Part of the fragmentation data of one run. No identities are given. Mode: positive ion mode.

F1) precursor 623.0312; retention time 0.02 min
strong (>30%): 540.005 623.030 477.990
medium (5-30%): 558.016 475.992 393.971 455.990 331.954 415.971 541.010 413.976 351.959 289.941 457.981 478.990 269.936
weak (<5%): 373.963 329.956 287.948 290.926 333.947 391.972 559.022 395.969 353.949 125.986 349.963 416.960 291.939 309.949

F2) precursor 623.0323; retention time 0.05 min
strong (>30%): 540.006 623.031 477.989 558.016
medium (5-30%): 393.970 455.988 475.994 415.970 413.977 331.951 541.008 351.959 457.981 289.941 353.957 269.936 329.957
weak (<5%): 333.951 478.975 311.946 125.988 291.938 373.966 395.963 287.946 352.942

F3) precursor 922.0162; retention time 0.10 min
strong (>30%): 922.017
medium (5-30%): 466.174 301.140 622.045

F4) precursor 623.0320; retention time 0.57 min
strong (>30%): 540.005 623.031 477.990 558.015
medium (5-30%): 393.969 475.992 455.983 415.974 413.975 541.008 331.955 351.960 290.926 457.981 287.946 333.948 289.937 478.991 373.962
weak (<5%): 416.954 291.940 353.952 395.963 204.973 329.954 411.984 311.948 391.974

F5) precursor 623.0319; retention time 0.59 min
strong (>30%): 540.005 623.030 477.991 558.017
medium (5-30%): 475.992 393.969 455.985 413.975 415.972 541.008 351.957 331.952 457.984 289.940 269.935 478.992 353.954 290.928 287.948 349.961 329.957
weak (<5%): 395.972 352.950 333.944 559.025 291.939 309.955 125.988 416.970 311.948 354.936 373.961

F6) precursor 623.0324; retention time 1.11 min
strong (>30%): 540.006 623.031 477.989 558.017
medium (5-30%): 393.968 475.994 455.986 413.978 415.972 541.006 331.952 351.959 289.941 478.985 457.982 353.957 287.947 373.963 290.923
weak (<5%): 395.961 291.940 329.957 204.971 352.941 292.925 309.949 333.949 411.981 391.974 476.999 559.017 269.932 557.915 416.956 125.985

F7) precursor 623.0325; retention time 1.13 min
strong (>30%): 540.008 623.031 477.990 558.015
medium (5-30%): 475.996 393.969 455.991 413.978 415.970 541.007 331.952 351.958 289.943 457.984 353.957 290.928 287.944 478.980 125.987 395.965 309.956
weak (<5%): 269.936 329.956 559.022 373.963 371.968 245.936 391.976 349.964 352.942 291.935 274.932 411.975 204.973 333.948 414.964

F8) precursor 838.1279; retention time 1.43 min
strong (>30%): 622.031 144.076
medium (5-30%): 217.097 621.909 623.027 218.096 624.013 239.084 251.072 539.996
weak (<5%): 357.063 742.276 621.788 145.079 400.995

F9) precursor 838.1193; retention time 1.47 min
strong (>30%): 622.026 217.097
medium (5-30%): 144.077 623.031 622.992 217.068 644.017 621.891 145.082 218.098 218.049
weak (<5%): 219.067 175.013 609.996

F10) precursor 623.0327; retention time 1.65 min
strong (>30%): 540.006 623.032 477.989 558.017
medium (5-30%): 393.970 475.991 455.983 415.973 413.976 331.952 351.960 541.009 289.940 457.984 353.950 478.983
weak (<5%): 395.966 269.935 373.964 287.947 125.987 559.021 333.947 329.958 290.927 414.968 291.940 352.942 416.961 311.948 292.925 247.931 309.952 274.931 267.943

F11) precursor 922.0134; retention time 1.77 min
strong (>30%): 922.012
medium (5-30%): 196.079

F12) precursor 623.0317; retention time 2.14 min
strong (>30%): 540.006 623.031 477.990 558.016
medium (5-30%): 455.988 475.994 393.968 415.972 413.974 331.953 541.012 351.957 289.942 457.985 269.931 478.986 329.957
weak (<5%): 373.965 287.946 349.962 353.951 245.939 309.950 290.922 395.970 291.943 311.947 494.003 559.022 416.961 333.948 125.989 204.970 391.976 247.926

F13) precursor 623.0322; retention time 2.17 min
strong (>30%): 540.005 623.032 477.991 558.017
medium (5-30%): 475.994 455.984 393.969 413.980 331.951 415.972 541.009 289.943 351.960 457.982 291.936 478.979
weak (<5%): 373.958 269.935 287.941 349.961 333.946 395.963 311.945 329.954 274.935 559.018 352.944 125.988 292.920 539.865 247.930 391.979 290.921

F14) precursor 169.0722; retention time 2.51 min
strong (>30%): 169.073
medium (5-30%): 115.047 123.072
weak (<5%): 108.050 149.091 142.067

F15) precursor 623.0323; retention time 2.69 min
strong (>30%): 540.007 623.031 477.989 558.014
medium (5-30%): 393.967 455.989 475.993 413.975 541.010 415.971 331.951 351.958 457.981 287.947 289.942 333.949 290.931 373.964 329.959 291.936
weak (<5%): 478.988 269.935 411.982 125.986 559.020 353.950 349.964 311.947 245.940 167.999 395.969 352.942 309.953

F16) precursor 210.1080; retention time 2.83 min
strong (>30%): 138.123 98.055 183.147 194.099 114.092 153.054 164.063 208.110 139.098 98.037 137.065 194.122 96.074 167.942 174.980

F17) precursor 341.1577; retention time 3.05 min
strong (>30%): 212.101 152.079
medium (5-30%): 341.154 210.090 213.108 327.068 130.052 153.080 197.128 241.104 183.110 307.133 154.083 211.091 158.087 171.081 153.047 110.095 296.157 224.169 184.092 137.045 146.063 192.055 129.066 132.075 182.131 128.072
weak (<5%): 212.061 224.093 239.037 98.083 107.082 264.086 339.167 185.072

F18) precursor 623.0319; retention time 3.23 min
strong (>30%): 540.005 623.032 477.988 558.016
medium (5-30%): 393.971 455.988 475.993 413.978 415.971 331.952 351.961 541.008 457.985 289.944 269.934 395.966 290.929 287.947 353.950 333.947
weak (<5%): 478.994 329.959 559.016 373.965 125.988 311.947 291.935 416.959 245.936 274.930

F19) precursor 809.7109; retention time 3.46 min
strong (>30%): 231.111 120.077
medium (5-30%): 183.145 212.064 232.104 807.396 807.542 184.067 259.108 159.090 622.027 228.136 806.882 372.188 186.093 175.081 804.534 807.728 195.039 804.193 229.096 260.106 110.060 805.376 183.108 807.040 326.142 344.201 112.082 806.026 121.080 143.114 170.054 807.150 184.111 200.133

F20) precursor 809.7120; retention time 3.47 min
strong (>30%): 231.113 120.076
medium (5-30%): 183.148 184.072 232.118 186.089 807.543 228.132 807.886 167.039 212.067 807.363 804.384 142.058 229.090 804.688 211.141 195.037 372.190 201.093 146.060 112.083 807.723 175.086 291.125 211.102 130.061 807.009 808.178 233.160 325.155 121.084 805.204 807.060 159.090 583.254

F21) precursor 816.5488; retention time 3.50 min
strong (>30%): 120.076 231.110 184.070
medium (5-30%): 183.145 814.366 186.088 232.117 159.088 259.102 229.094 212.059 814.216 344.201 814.019 814.557 211.140 228.131 308.155 200.136 201.094 814.056 811.514 372.185 812.386 183.109 811.551 195.036 811.061 121.076 811.712 115.081 170.047 130.061 245.092 112.082 233.165

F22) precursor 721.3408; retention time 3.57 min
strong (>30%): 120.077 231.113
medium (5-30%): 233.160 203.067 184.064 159.090 230.083 186.080 211.142 229.088 130.066 491.236 228.138 474.197 141.063 232.119 718.200 173.070 212.065 365.208 718.503 392.231 212.107 213.125 680.646 121.081 213.054 627.168 713.628 517.181 116.063 390.085 143.060 199.070 432.240 115.086

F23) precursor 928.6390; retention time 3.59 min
strong (>30%): 231.112 120.078 228.135
medium (5-30%): 925.854 183.146 918.393 232.115 924.417 926.403 372.200 804.908 259.104 805.212 229.097 866.976 344.206 212.062 814.192 925.011 201.092 923.482 183.105 925.242 895.599

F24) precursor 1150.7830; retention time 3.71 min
strong (>30%): 1150.785
medium (5-30%): 1146.461 1142.792
weak (<5%): 1142.637 965.458 1141.541 1139.778 1149.026 1142.584 1148.613 1142.220 1146.047 1146.896 379.278 1148.679 976.946 1047.753 1141.028 920.607 1143.317 1142.476 1146.213 1145.785 1146.955 1040.681 933.269 1114.799

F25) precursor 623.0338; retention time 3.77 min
strong (>30%): 623.034 540.005 477.988 558.017
medium (5-30%): 393.969 475.994 455.985 415.974 413.974 541.007 331.952 351.959 289.937 353.956 478.982 457.980 333.948 290.930
weak (<5%): 269.937 291.939 311.949 287.943 245.934 391.981 373.966 329.948 559.015 395.966 125.987 477.000 247.930 371.965 292.919 411.980

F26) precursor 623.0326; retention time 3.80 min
strong (>30%): 540.007 623.031 477.991 558.015
medium (5-30%): 475.994 393.969 455.987 413.976 415.974 331.953 289.940 541.008 351.957 457.987 478.991 291.934 290.927 269.932
weak (<5%): 539.900 125.988 333.950 391.977 352.944 329.960 353.956 395.968 287.946 204.974 416.959 354.946 267.939 245.934

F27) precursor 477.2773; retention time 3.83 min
strong (>30%): 477.277 352.264
medium (5-30%): 217.155 353.265 199.144 175.143
weak (<5%): 208.062 126.022 352.181 108.073 159.096 119.074 157.093 136.113 174.126 123.082 342.196 136.079 250.116 162.120 475.254 247.092 342.165 131.067 177.128 213.059 152.054 160.114 189.153 132.075 396.235 248.129 259.102 123.120 218.152 194.077

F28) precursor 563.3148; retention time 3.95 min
strong (>30%): 563.313 438.299
medium (5-30%): 439.293 184.070
weak (<5%): 222.146 561.230 560.258 437.331 121.100 561.270 145.053 132.068 440.307 545.295 218.161 221.141 337.214 217.150 349.143 113.059 209.103 355.121 347.120 546.283 221.075 148.018 244.186 423.181 229.147 339.090 289.098 144.060 293.087 561.311 98.085 256.136

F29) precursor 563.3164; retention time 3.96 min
strong (>30%): 563.315
medium (5-30%): 438.291 439.303 184.072 222.151
weak (<5%): 213.119 265.110 293.184 438.218 159.074 515.235 238.138 561.331 130.047 437.239 221.125 175.073 144.083 217.064 203.100 231.111 437.322 330.096 187.068 282.129 414.306 277.102 545.324 560.253 120.075 560.187 119.091 560.387 175.114 136.078 217.165

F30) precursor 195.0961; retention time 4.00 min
strong (>30%): 163.035 135.037
medium (5-30%): 133.023 107.045 164.041 167.076 177.099 107.004 105.023 176.066 136.083 121.019

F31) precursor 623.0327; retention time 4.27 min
strong (>30%): 540.006 623.031 477.988 558.015
medium (5-30%): 475.994 393.970 455.987 331.953 415.971 413.974 541.011 351.959 457.983 289.940 478.986 291.938
weak (<5%): 373.963 353.955 559.023 395.965 287.944 333.946 290.925 274.934 269.933 329.953

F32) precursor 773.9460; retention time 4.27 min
strong (>30%): 462.265 480.276
medium (5-30%): 463.268 498.287 337.250 481.280 516.298 499.291 464.270
weak (<5%): 338.256 482.279 319.239 517.301

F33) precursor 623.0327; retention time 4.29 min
strong (>30%): 623.033 540.006 477.988 558.016
medium (5-30%): 475.992 393.971 455.986 415.973 413.976 541.012 331.952 351.957 457.986 478.991 289.941 353.954
weak (<5%): 287.949 395.968 373.964 329.956 204.974 333.948

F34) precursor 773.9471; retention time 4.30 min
strong (>30%): 462.267 480.277
medium (5-30%): 498.288 463.271 337.247 481.279 499.289 516.299 464.265
weak (<5%): 338.255 517.303

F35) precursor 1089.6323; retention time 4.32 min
strong (>30%): 574.339 556.330 502.298 538.318 520.308 575.344
medium (5-30%): 557.333 462.266 238.073 395.293 480.277 255.208 271.204 521.312 503.302 413.304 539.320 516.298 498.287 253.193 576.346 266.105 463.270 558.330 396.297
weak (<5%): 377.285 964.624 301.250 481.283 504.297 540.320 414.310 522.308 517.302 499.291 273.221

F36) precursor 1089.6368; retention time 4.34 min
strong (>30%): 574.340 556.330 502.298 538.319 520.309 575.343
medium (5-30%): 557.333 395.293 238.072 255.209 271.204 521.315 480.278 503.299 539.323 413.305 462.267 253.193 266.104 576.344 396.296 558.332 498.287 516.297 377.282
weak (<5%): 522.312 504.302 273.219 414.307 463.269 964.626 431.318 301.251 256.213 540.324 481.276

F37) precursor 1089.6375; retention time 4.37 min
strong (>30%): 574.339 556.329 538.318 502.298 520.309 575.344 462.268
medium (5-30%): 238.073 557.336 395.292 480.280 271.203 413.303 539.325 521.317 255.208 503.301 498.285 576.339 516.295 266.104 253.197 558.332 301.251 499.293 396.298 471.308 377.281 414.311 463.265 964.627 540.327
weak (<5%): 272.200 504.292 481.287 126.020

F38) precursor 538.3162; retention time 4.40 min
strong (>30%): 148.000 502.257 184.069 104.102 126.016 484.247
medium (5-30%): 395.296 413.266 377.275 520.264 145.097 253.190 211.142 395.255 195.112 337.255 255.207 250.105 239.176 157.094 173.128 159.109 485.244 271.198 209.131 269.179 251.176 295.205 504.248 169.094 175.110 353.224 215.170 522.359 253.153 175.152

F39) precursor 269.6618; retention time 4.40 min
strong (>30%): 126.018 253.194
medium (5-30%): 254.195 197.126 185.131 145.096 157.095 211.145 252.191 171.107 159.114 227.173 147.113 170.115 213.161 237.163 183.116 267.205 107.081 223.145 225.165 143.081 173.132 172.110 199.145 239.174 95.081 144.090 135.107 131.080 169.088 108.006 198.133 135.076 255.216 265.197

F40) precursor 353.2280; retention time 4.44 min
strong (>30%): 353.224
medium (5-30%): 145.101 205.115 187.111 351.213 131.079 334.228 143.078 177.121 145.055 109.063 247.079 161.127 258.114 181.080 336.219 117.065 217.117 131.047 224.112 335.233 188.113 300.216 149.123 111.005 159.080 159.106 157.115 192.142 165.118 180.085 157.091 236.130 151.065 147.072 179.112

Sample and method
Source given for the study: animalia
MS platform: maXis
Preparation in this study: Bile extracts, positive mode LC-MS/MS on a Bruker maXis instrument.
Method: positive mode LC-MS/MS, maXis
Material: bile
Dataset: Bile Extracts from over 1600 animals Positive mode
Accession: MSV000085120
